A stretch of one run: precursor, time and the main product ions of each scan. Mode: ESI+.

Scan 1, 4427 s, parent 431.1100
98.9842	1.00
100.1120	0.03
149.0446	0.02
208.9528	0.36
210.9498	0.16
316.9253	0.02
318.9210	0.03
320.9190	0.05
343.0154	0.04
359.0293	0.02
360.0293	0.01
361.0258	0.08

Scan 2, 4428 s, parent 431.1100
100.1378	0.02
123.1077	0.02
125.1188	0.03
139.0928	0.02
141.0864	0.02
165.1393	0.02
195.0687	0.02
208.8727	0.11
210.9792	0.06
237.0428	0.97
274.7808	0.02
283.1449	0.02
289.1394	0.03
293.2637	0.02
307.2339	0.03
318.8806	0.54
319.8717	0.07
320.8935	1.00
321.9387	0.06
340.8907	0.05
342.0069	0.05
342.9833	0.24
357.3306	0.02
361.2930	0.02
367.3321	0.04
368.2846	0.03
371.1504	0.06
384.3658	0.02
385.2583	0.03
386.2417	0.03
389.2358	0.02
394.6565	0.02
395.3498	0.02
412.2764	0.08
413.2740	0.23
414.3016	0.06

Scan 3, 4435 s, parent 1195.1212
299.2782	0.05
313.2897	0.04
347.3436	0.04
367.4088	0.03
381.3065	0.03
407.3349	0.03
415.4796	0.04
421.3970	0.04
463.4478	0.07
477.4889	0.05
489.5942	0.05
531.6536	0.03
551.5563	0.04
611.5544	0.03
613.7954	0.04
619.6906	0.05
681.8561	0.03
687.7483	0.05
737.5599	0.03
749.7527	0.05
755.8512	0.03
805.8505	0.03
817.8195	0.05
891.8324	0.03
1022.1409	0.06
1028.1144	0.05
1068.0593	0.04
1096.2509	0.05
1134.7859	0.08
1135.5695	0.03
1137.1866	0.04
1159.3518	0.06
1176.4017	0.16
1177.3110	0.33
1178.1722	1.00
1179.0706	0.06

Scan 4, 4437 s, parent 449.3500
83.0800	0.02
86.0718	0.13
100.0669	0.12
137.1160	0.02
141.0460	0.77
142.0549	0.59
143.0601	0.19
148.9670	0.06
149.9960	0.05
150.9491	0.03
195.0689	0.02
289.1058	0.42
290.1442	1.00
291.0965	0.81
295.3560	0.02
305.2602	0.02
307.0540	0.07
308.1677	0.30
309.1205	0.34
319.3562	0.03
323.2188	0.02
361.3182	0.03
375.3252	0.03
387.1931	0.02
389.1261	0.08
391.3609	0.08
393.1453	0.02
403.3827	0.04
404.2909	0.03
405.3362	0.03
407.2649	0.05
413.4171	0.08
430.4619	0.10
431.3366	0.65
432.1799	0.09
433.2427	0.06

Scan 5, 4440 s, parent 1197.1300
341.2767	0.07
391.4783	0.03
395.3015	0.03
397.3406	0.04
492.4731	0.03
546.6763	0.05
592.3821	0.03
600.7163	0.03
620.7042	0.04
682.7904	0.05
683.7230	0.05
689.5220	0.04
703.6079	0.03
818.9041	0.03
852.0422	0.04
874.0647	0.05
886.9854	0.03
888.2040	0.07
988.0291	0.05
1030.0256	0.06
1042.0398	0.03
1079.3695	0.03
1098.1754	0.11
1106.3431	0.03
1125.2825	0.03
1135.3448	0.03
1136.3705	0.04
1137.2563	0.09
1138.1898	0.06
1151.2292	0.03
1160.3605	0.07
1161.4379	0.03
1162.4596	0.07
1178.2897	0.23
1179.2834	0.58
1180.2640	1.00

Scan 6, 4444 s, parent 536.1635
95.0856	0.01
97.1006	0.01
100.1121	0.12
109.1012	0.02
111.1170	0.02
123.0811	0.01
123.1171	0.02
147.0656	0.04
149.0448	0.57
167.0554	0.14
221.0841	0.12
223.0635	0.10
225.0425	0.04
239.0947	0.06
261.9065	0.02
281.0511	0.70
299.0618	1.00
302.9086	0.05
304.9048	0.02
320.9193	0.10
322.9145	0.03
326.9651	0.06
341.0173	0.09
344.9763	0.24
355.0699	0.03
358.8438	0.08
359.0286	0.14
392.8476	0.02
415.0366	0.42
417.8570	0.31
433.8510	0.02
434.8580	0.02
451.8623	0.04
476.7559	0.03
476.8703	0.22
503.1036	0.01

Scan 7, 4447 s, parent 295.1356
99.0702	0.03
109.1116	0.03
121.1258	0.02
123.0905	0.08
125.1572	0.02
135.0999	0.02
139.1674	0.03
149.0224	0.06
151.0905	0.02
155.1365	0.03
157.1962	0.06
159.1139	0.04
165.0662	0.04
177.1887	0.04
179.1563	0.05
181.0873	0.04
183.1840	0.03
193.0925	0.05
195.1923	0.03
199.2501	0.02
206.9286	0.07
213.1828	0.02
221.1687	0.03
223.2249	0.03
231.2070	0.02
235.1900	0.13
237.1064	0.27
239.2001	0.04
241.2079	0.02
249.2326	0.05
253.1070	0.06
259.3212	0.11
263.2836	0.05
267.3094	0.07
277.1800	1.00
278.1103	0.12

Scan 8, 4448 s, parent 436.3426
100.0971	0.52
115.0387	0.01
123.1187	0.02
127.1299	0.01
149.0817	0.01
232.2130	0.01
277.2582	0.01
306.2487	0.02
323.0133	0.03
324.1995	0.02
325.0068	0.04
337.3630	0.01
362.3326	0.01
373.2256	0.04
376.3146	0.03
378.2978	0.03
379.3890	0.01
380.2721	0.02
381.2999	0.01
391.2597	1.00
392.2182	0.03
394.2849	0.02
401.3316	0.02
408.4848	0.01
417.4844	0.06
418.3825	0.25
419.3726	0.10

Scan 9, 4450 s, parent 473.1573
100.1122	0.02
103.0754	0.07
109.1009	0.01
113.1076	0.01
116.9681	0.19
134.9781	0.03
195.0358	1.00
237.0829	0.41
255.2859	0.01
297.0414	0.01
361.1579	0.05
417.2189	0.08

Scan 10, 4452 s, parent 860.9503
309.1949	0.03
517.3983	0.02
549.4030	0.03
561.6609	0.03
563.6775	0.08
575.6116	0.07
576.6317	0.03
577.5874	0.03
578.6147	0.04
587.6161	0.05
589.6510	0.08
590.6019	0.04
601.8400	0.03
603.6741	0.06
604.6606	0.04
615.7882	0.02
641.3598	0.03
649.6483	0.03
687.6271	0.02
731.6088	0.03
740.6976	0.02
742.8882	0.04
743.7568	0.03
784.9796	0.03
799.7404	0.05
800.7938	0.12
801.7700	0.05
802.7753	0.04
803.6110	0.03
816.0004	0.06
825.0100	0.06
825.8646	0.05
842.8248	0.58
843.8533	1.00
844.5627	0.04
860.9563	0.65

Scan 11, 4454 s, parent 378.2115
95.1252	0.06
97.1271	0.11
99.0842	0.14
100.0979	0.11
101.0673	0.11
109.0972	0.04
111.0864	0.07
113.1287	0.11
115.0745	0.12
120.9974	0.04
123.0048	0.12
131.0451	0.05
137.0583	0.09
138.9994	0.06
141.0443	0.06
155.0387	0.05
157.0549	0.06
169.1236	0.05
183.1363	0.05
217.8594	0.05
248.2079	0.05
252.1245	0.05
303.3185	0.04
304.2072	0.07
315.2021	0.15
317.9400	0.14
318.9075	0.05
320.1419	0.14
333.3370	0.12
336.1795	0.05
341.6798	0.05
342.3972	0.09
343.2629	0.10
359.4048	0.21
360.2491	1.00
361.2197	0.57

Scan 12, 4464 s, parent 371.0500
106.0865	0.02
116.9681	0.14
118.9838	0.02
159.0149	0.03
161.0307	0.02
192.8974	0.02
195.0359	1.00
237.0834	0.01
252.9548	0.02
268.9499	0.08
285.0099	0.03
295.0019	0.02
310.9970	0.10
329.0076	0.12
353.0438	0.05
355.0699	0.03
371.0546	0.06

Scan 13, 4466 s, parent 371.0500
100.1270	0.02
106.0883	0.02
111.0637	0.01
123.0829	0.01
128.9650	0.07
146.9614	0.06
161.0122	0.01
177.0658	0.01
194.9670	0.13
237.0687	0.02
241.1253	0.08
253.0786	0.01
259.0738	0.31
283.1018	0.01
286.9790	0.02
294.9279	0.07
309.2195	0.02
310.3443	0.01
311.0426	0.06
314.1973	0.01
325.2513	0.03
326.2000	0.01
328.9518	0.55
329.8313	0.01
337.2644	0.01
352.3837	0.06
353.1817	0.17
354.2781	0.03
355.0265	1.00
355.9008	0.02

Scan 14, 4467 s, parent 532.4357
123.0884	0.04
142.0529	0.06
155.0969	0.02
169.0367	0.02
181.0919	0.03
227.1548	0.03
254.1200	0.02
281.0251	0.02
303.3291	0.03
321.2748	0.03
327.3690	0.02
351.2816	0.02
361.4253	0.02
381.2804	0.02
395.0449	0.02
402.3336	0.05
414.2989	0.03
415.4056	0.03
431.2744	0.05
433.3847	0.32
444.5379	0.03
448.4587	0.02
458.3947	0.04
469.3770	0.11
472.4174	0.08
474.3198	0.07
475.3941	0.04
479.3400	0.03
486.7162	0.02
487.3958	0.08
490.1666	0.03
496.5799	0.05
497.4486	0.04
514.4383	0.69
515.3917	1.00
516.5192	0.03

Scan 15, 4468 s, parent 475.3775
113.1218	0.07
123.0311	0.06
141.0931	0.20
149.0085	0.11
155.0483	0.18
169.2201	0.11
191.1234	0.04
237.0865	0.13
238.0258	0.13
239.0536	0.15
289.2353	0.21
303.1668	0.21
307.3031	0.19
317.3246	0.23
321.3281	0.12
335.1946	0.11
339.3252	0.03
363.1840	0.16
385.3517	0.03
387.1859	0.04
399.3383	0.04
401.3322	0.05
415.3363	0.13
416.1815	0.04
417.3926	0.10
418.2634	0.05
419.2668	1.00
425.4592	0.04
430.4322	0.05
431.2545	0.06
432.7439	0.03
439.4121	0.07
440.4543	0.03
447.4024	0.03
457.4390	0.66
458.4103	0.19

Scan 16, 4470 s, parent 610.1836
91.0571	0.02
97.1019	0.01
100.1122	0.15
103.9849	0.01
106.8480	0.01
109.1016	0.02
112.0988	0.01
123.0804	0.01
147.0656	0.04
149.0449	0.51
167.0554	0.10
178.0112	0.01
187.1940	0.01
209.0111	0.01
221.0842	0.54
225.0430	0.06
239.0947	0.24
255.2321	0.02
266.9988	0.15
268.9796	0.04
281.0511	0.29
283.2635	0.11
285.0097	1.00
299.0618	0.47
311.2941	0.03
312.9238	0.01
326.9647	0.03
339.0386	0.02
341.0176	0.02
344.9763	0.17
355.0698	0.82
400.9845	0.26
402.9747	0.01
406.1504	0.01
415.0372	0.07
418.9947	0.16

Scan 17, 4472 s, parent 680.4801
183.0574	0.02
295.2204	0.02
392.3565	0.02
396.0429	0.02
407.3999	0.02
492.2774	0.02
529.8638	0.02
535.2294	0.02
537.4884	0.02
545.4246	0.02
550.4574	0.03
551.3167	0.02
563.4106	0.03
566.5579	0.02
567.4828	0.02
568.4898	0.04
577.4357	0.02
593.0932	0.02
599.4434	0.04
605.7770	0.03
606.5219	0.08
607.1996	0.05
608.5034	0.07
617.6343	0.07
620.5778	0.04
622.5901	0.05
623.6038	0.13
624.5485	0.32
627.7510	0.02
635.6210	0.05
644.5051	0.03
645.6968	0.08
646.8398	0.03
661.9083	0.08
662.5652	1.00
663.5432	0.24

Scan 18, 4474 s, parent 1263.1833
285.1371	0.03
379.6830	0.03
383.4352	0.03
395.4536	0.02
410.3319	0.03
415.3071	0.03
421.3914	0.03
423.2634	0.05
433.4234	0.03
435.6564	0.02
463.3918	0.03
477.3604	0.02
508.7822	0.03
599.5879	0.03
613.7145	0.04
620.6871	0.03
626.6003	0.02
632.1128	0.04
682.8260	0.03
735.8300	0.03
750.8110	0.03
782.8389	0.03
804.9421	0.04
974.1620	0.03
1001.0355	0.02
1012.9629	0.04
1023.0887	0.02
1035.0945	0.03
1054.9912	0.03
1090.9646	0.07
1097.1603	0.06
1202.9222	0.02
1204.4899	0.04
1234.2209	0.02
1246.2738	0.25
1247.2391	1.00

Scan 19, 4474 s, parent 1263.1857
339.3952	0.04
409.3150	0.04
453.5085	0.04
477.5211	0.09
481.5126	0.04
515.4891	0.04
519.6509	0.06
544.0426	0.05
545.6506	0.04
599.6100	0.07
613.5620	0.04
639.6156	0.04
641.7323	0.04
667.7139	0.06
681.7078	0.06
749.7667	0.06
756.0299	0.04
781.8304	0.05
795.9744	0.05
805.9592	0.05
823.8905	0.09
886.0187	0.13
892.0385	0.04
899.8890	0.06
940.0109	0.06
954.0364	0.07
1028.0533	0.05
1068.0121	0.06
1096.1436	0.04
1122.1416	0.04
1164.2854	0.10
1219.2776	0.05
1244.2759	0.07
1245.4042	0.13
1246.3387	1.00
1247.1617	0.08

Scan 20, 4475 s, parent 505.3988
123.1266	0.03
137.1493	0.03
139.0094	0.03
195.1340	0.03
235.2451	0.04
241.2184	0.03
281.0602	0.03
282.0431	0.02
283.1073	0.02
305.1946	0.03
335.2124	0.03
347.2060	0.03
375.2269	0.03
378.7532	0.04
387.4044	0.02
411.2390	0.03
417.1855	0.05
427.2852	0.03
429.3199	0.05
431.4766	0.06
445.3890	0.13
446.3863	0.06
447.3971	0.07
448.3294	0.03
449.2635	0.03
459.4084	0.05
460.4592	0.14
462.4043	0.03
463.3856	0.07
469.4460	0.05
470.4295	0.04
487.3737	1.00
488.3148	0.21
489.3430	0.03
496.3451	0.05
497.0887	0.03

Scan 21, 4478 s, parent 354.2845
103.0476	1.00
175.0386	0.67
175.8286	0.01
335.2987	0.01
336.3331	0.06
337.2184	0.30

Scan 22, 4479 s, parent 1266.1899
287.2832	0.04
303.2437	0.04
341.2983	0.04
368.2628	0.05
393.2278	0.05
397.2274	0.05
463.4244	0.04
503.5038	0.04
629.6298	0.04
682.7377	0.05
683.8196	0.05
726.8646	0.04
736.7260	0.05
751.8966	0.05
763.7192	0.03
807.7078	0.04
848.0406	0.04
958.1072	0.05
970.9880	0.03
989.0840	0.05
1004.1625	0.04
1031.1631	0.06
1039.1704	0.04
1085.1907	0.07
1125.2872	0.05
1167.2664	0.05
1193.8518	0.05
1206.3423	0.06
1208.3337	0.07
1223.0836	0.08
1230.5015	0.05
1231.1156	0.05
1237.0000	0.06
1239.5051	0.05
1248.1707	0.49
1249.3416	1.00

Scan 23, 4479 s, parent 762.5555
100.1122	1.00
124.9998	0.02
184.0732	0.90
185.0766	0.04
186.0769	0.01
495.2656	0.09
551.3277	0.15
607.3911	0.09
663.4526	0.02

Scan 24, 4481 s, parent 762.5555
184.0160	0.22
185.0478	0.01
281.1158	0.01
284.2068	0.01
432.1461	0.01
505.1573	0.03
506.3268	0.02
507.2628	0.02
577.5797	0.03
607.4372	0.07
621.6923	0.01
627.5863	0.01
641.8032	0.01
645.8060	0.01
663.5089	1.00
664.5538	0.02
684.8040	0.01
686.5806	0.02
687.7949	0.01
700.7767	0.01
702.3303	0.04
704.6155	0.03
716.6033	0.02
717.7185	0.04
726.8019	0.03
727.8727	0.02
744.0139	0.05
744.7598	0.17
745.8569	0.14
746.7563	0.01

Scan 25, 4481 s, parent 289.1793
98.9845	0.05
103.1331	0.02
103.9971	0.03
106.0863	0.82
107.0896	0.24
111.1185	0.02
114.0911	0.04
116.9091	0.15
119.0853	0.03
125.0005	0.06
132.9038	0.03
144.9407	0.14
149.1323	0.04
162.9736	0.06
172.9713	1.00
174.9144	0.79
187.0908	0.02
190.9817	0.06
192.1597	0.03
223.2504	0.03
224.9653	0.05
227.1994	0.08
228.2037	0.30
229.0339	0.16
271.1669	0.08
271.2052	0.06
271.2416	0.06

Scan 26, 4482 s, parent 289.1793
97.0927	0.02
106.1342	0.37
114.0655	0.04
121.0783	0.02
123.0909	0.11
137.0440	0.04
142.9682	0.02
147.1233	0.02
159.1041	0.07
161.0952	0.06
163.1726	0.08
165.2079	0.04
173.9483	0.02
175.1324	0.03
191.1445	0.05
193.1839	0.04
195.2430	0.02
201.1664	0.03
205.1903	0.07
206.1985	0.02
215.1961	0.08
217.2481	0.02
219.1238	0.03
227.0092	0.02
228.2109	0.18
229.0321	0.43
230.1410	0.18
231.1107	0.14
243.2402	0.10
244.2187	0.08
245.3044	0.09
246.2418	0.06
247.2049	0.14
261.2095	0.03
271.2238	1.00
272.2597	0.23

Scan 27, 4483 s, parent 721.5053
184.0513	0.07
325.2181	0.06
349.7105	0.03
352.3467	0.03
375.1772	0.03
379.2797	0.03
437.8072	0.04
459.3493	0.03
483.0108	0.04
533.2448	0.06
547.4189	0.05
554.5685	0.03
559.2159	0.06
563.6254	0.05
575.4960	0.04
579.5173	0.03
591.2227	0.10
595.2950	0.04
604.3640	0.05
609.5583	0.03
633.5372	0.08
645.5889	0.09
647.5095	0.07
661.4596	0.29
663.5062	0.09
664.5192	0.04
665.4703	0.09
673.6315	0.04
676.6742	0.06
686.8209	0.06
687.7949	0.03
691.7029	0.03
702.8278	0.24
703.6276	1.00
704.6469	0.31
705.5637	0.03

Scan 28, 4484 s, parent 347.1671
83.1083	0.03
109.1332	0.06
111.1351	0.08
123.1650	0.13
125.0853	0.03
133.1087	0.03
139.1152	0.03
151.1027	0.09
168.0848	0.03
169.1198	0.03
180.1414	0.03
193.2033	0.05
205.1982	0.06
207.2611	0.03
212.1732	0.03
217.0778	0.04
219.1179	0.04
233.2256	0.05
235.1972	0.03
237.1465	0.25
249.2232	0.04
263.2828	0.03
273.2449	0.03
284.2525	0.05
285.1766	0.05
287.1741	0.09
289.2079	0.12
291.1974	0.03
301.2349	0.06
302.2552	0.08
304.1377	0.04
305.1670	0.23
311.3279	0.12
328.3456	0.03
329.2286	1.00
330.2169	0.26

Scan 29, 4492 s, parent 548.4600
155.0399	0.04
167.0708	0.03
195.0260	0.04
259.0761	0.03
269.1167	0.04
293.2110	0.04
305.0220	0.06
306.1826	0.11
307.2575	0.05
327.1537	0.04
336.3528	0.03
348.3487	0.04
418.3239	0.10
428.4603	0.04
443.3930	0.04
448.3320	0.12
449.4155	0.43
461.1593	0.04
472.2430	0.03
474.4860	0.10
475.5008	0.11
485.3809	0.09
488.2625	0.19
490.3082	0.14
492.4401	0.04
493.3433	0.04
495.6005	0.04
497.3972	0.04
503.4337	0.12
504.5282	0.05
512.4523	0.11
513.3745	0.09
530.4049	1.00
531.3922	0.56
532.3862	0.06
539.9709	0.04

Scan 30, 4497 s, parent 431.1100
98.9842	1.00
100.1120	0.03
149.0445	0.02
208.9528	0.36
210.9498	0.17
316.9251	0.02
318.9220	0.02
320.9189	0.06
343.0152	0.05
360.0292	0.02
361.0256	0.07

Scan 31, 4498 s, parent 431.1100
98.9999	0.01
100.1361	0.02
123.1502	0.03
125.0862	0.02
195.0899	0.02
208.9319	0.12
211.0017	0.07
237.0510	0.65
237.7854	0.02
273.2636	0.01
285.1583	0.01
289.2366	0.02
291.1521	0.02
305.3611	0.01
307.2933	0.03
315.3674	0.01
318.9096	0.51
319.9585	0.03
320.9156	1.00
321.9151	0.07
341.1169	0.04
342.0887	0.04
343.0354	0.20
347.3443	0.02
367.4190	0.03
368.2588	0.01
371.0909	0.08
372.2076	0.01
373.2801	0.02
385.3473	0.04
386.2489	0.02
387.3397	0.01
395.4291	0.01
412.3971	0.06
413.3087	0.27
414.4185	0.05

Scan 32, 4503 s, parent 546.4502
169.0212	0.01
276.3160	0.02
335.3487	0.01
341.3880	0.01
416.4672	0.01
446.2224	0.03
447.3597	1.00
448.2800	0.02
469.7930	0.01
474.2580	0.02
483.4289	0.03
486.3664	0.02
488.5091	0.03
490.2976	0.03
495.3878	0.03
497.4402	0.01
501.4334	0.03
504.4962	0.01
510.4245	0.01
511.3975	0.03
527.7334	0.02
528.6659	0.13
529.5127	0.17

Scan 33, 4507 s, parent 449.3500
85.0829	0.29
99.1369	0.27
100.1204	0.14
101.1149	0.03
123.0711	0.04
141.0338	0.79
142.0435	0.65
143.1887	0.19
148.9304	0.06
150.0274	0.04
150.9816	0.03
167.0450	0.04
221.1681	0.04
288.0115	0.03
289.1514	0.44
290.1193	0.99
291.1289	1.00
307.1882	0.09
308.2195	0.33
309.1461	0.39
319.1599	0.03
347.4086	0.03
375.2854	0.04
377.4305	0.04
389.2976	0.08
390.2117	0.03
391.3675	0.08
403.3773	0.07
404.3671	0.06
407.3799	0.03
413.3109	0.10
421.4683	0.03
431.3466	0.80
432.3032	0.15
433.1000	0.07
449.3499	0.29

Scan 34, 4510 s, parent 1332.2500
325.2959	0.03
339.2807	0.03
353.4190	0.04
407.4171	0.06
409.1793	0.02
463.4755	0.03
475.4931	0.03
504.5020	0.03
531.6560	0.02
532.7314	0.02
548.5980	0.03
588.6629	0.03
619.6968	0.05
631.6589	0.03
685.7451	0.02
736.5376	0.03
749.9526	0.03
825.4618	0.03
863.0038	0.03
885.9484	0.03
914.9757	0.02
918.9956	0.03
955.1339	0.03
986.9890	0.04
1023.2400	0.04
1028.9910	0.03
1091.1382	0.03
1158.3219	0.03
1159.2943	0.04
1165.0619	0.03
1179.1373	0.02
1272.4047	0.08
1296.4701	0.04
1313.4532	0.05
1314.6542	0.25
1315.4191	1.00

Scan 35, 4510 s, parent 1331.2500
341.2805	0.03
353.3572	0.03
355.3448	0.03
407.3578	0.02
415.4441	0.04
435.4034	0.02
463.4997	0.03
489.5292	0.04
543.5734	0.03
545.5388	0.03
577.5620	0.04
599.9393	0.03
611.5880	0.04
613.6075	0.04
679.6998	0.04
681.6792	0.06
683.6533	0.03
747.8080	0.03
749.7955	0.03
753.8375	0.03
781.8165	0.02
803.7675	0.03
817.8672	0.03
829.8535	0.03
885.9521	0.03
960.1301	0.03
1022.1879	0.04
1090.1119	0.04
1094.0433	0.02
1122.2605	0.03
1158.1486	0.03
1164.1676	0.03
1206.0697	0.03
1271.4294	0.03
1312.4478	0.04
1314.2834	1.00

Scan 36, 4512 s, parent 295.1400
123.1648	0.08
125.1590	0.02
137.1628	0.06
141.0991	0.02
149.1260	0.08
151.1793	0.05
155.0950	0.02
157.1255	0.03
159.1454	0.02
163.1324	0.02
165.0696	0.03
167.1222	0.03
177.1214	0.04
179.0966	0.04
181.2099	0.03
183.1798	0.04
193.1347	0.03
207.0767	0.10
209.2183	0.02
211.1897	0.03
217.2064	0.03
221.2210	0.05
223.2769	0.02
235.0966	0.12
237.0912	0.35
238.1038	0.06
239.0896	0.02
241.2657	0.03
249.1819	0.09
253.2082	0.07
259.1712	0.16
263.3047	0.03
267.2901	0.03
276.2576	0.03
277.2156	1.00
278.1151	0.08

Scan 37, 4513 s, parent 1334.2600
328.2928	0.07
368.3129	0.06
396.4781	0.08
397.4394	0.06
439.4680	0.07
528.4106	0.06
531.4521	0.06
532.5858	0.10
533.5954	0.08
627.7693	0.07
682.7751	0.07
683.7042	0.06
763.9072	0.09
815.9629	0.12
819.9124	0.12
874.1768	0.06
890.9412	0.07
919.9192	0.06
956.1581	0.08
1031.2290	0.08
1038.1383	0.11
1064.2467	0.06
1083.5475	0.06
1094.3682	0.06
1161.1591	0.09
1191.7216	0.09
1235.2599	0.10
1245.3074	0.08
1272.7875	0.09
1274.3132	0.20
1276.5070	0.10
1298.5205	0.09
1315.7140	0.25
1316.6702	0.75
1317.4308	1.00
1325.4636	0.07

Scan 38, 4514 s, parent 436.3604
100.0791	0.62
109.0878	0.01
123.0985	0.01
322.9256	0.04
323.9444	0.03
324.8957	0.04
337.3467	0.03
373.2922	0.01
376.2762	0.03
378.2355	0.03
380.4145	0.01
385.2333	0.01
389.6654	0.01
391.2450	1.00
392.1405	0.02
394.2429	0.02
400.3622	0.02
401.3110	0.02
417.3349	0.04
418.3199	0.20
419.2545	0.09

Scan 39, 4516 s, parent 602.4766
142.0815	0.05
156.1254	0.25
157.0045	0.05
309.3596	0.04
366.2291	0.04
395.4644	0.05
427.4170	0.06
447.4888	0.08
451.5446	0.06
469.3597	0.04
475.4990	0.04
485.1198	0.06
503.4339	0.10
508.5293	0.05
514.4662	0.05
517.7189	0.04
521.4683	0.07
526.5504	0.06
527.4261	0.04
528.5463	0.06
539.5304	0.07
540.5433	0.07
541.6428	0.06
542.4623	0.19
544.4363	0.11
545.4069	0.07
546.5637	0.10
556.6491	0.05
558.7355	0.06
566.5386	0.08
567.4633	0.09
573.5432	0.08
583.9474	0.26
584.5804	1.00
585.4343	0.29
593.1479	0.04

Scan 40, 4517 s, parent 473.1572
100.1122	0.04
103.0754	0.05
116.9679	0.18
134.9782	0.02
167.1552	0.02
195.0357	1.00
197.0354	0.01
237.0827	0.41
361.1549	0.05
417.2180	0.09
424.6724	0.01

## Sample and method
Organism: Mus musculus
Mass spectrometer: LTQ Orbitrap Velos
Preparation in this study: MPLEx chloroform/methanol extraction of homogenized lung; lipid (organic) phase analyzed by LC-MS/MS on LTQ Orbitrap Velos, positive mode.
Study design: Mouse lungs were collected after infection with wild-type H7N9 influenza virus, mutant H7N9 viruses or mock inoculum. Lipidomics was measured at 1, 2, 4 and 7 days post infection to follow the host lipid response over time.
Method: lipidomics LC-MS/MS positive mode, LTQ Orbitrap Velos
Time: 1 days
Material: lung
Study: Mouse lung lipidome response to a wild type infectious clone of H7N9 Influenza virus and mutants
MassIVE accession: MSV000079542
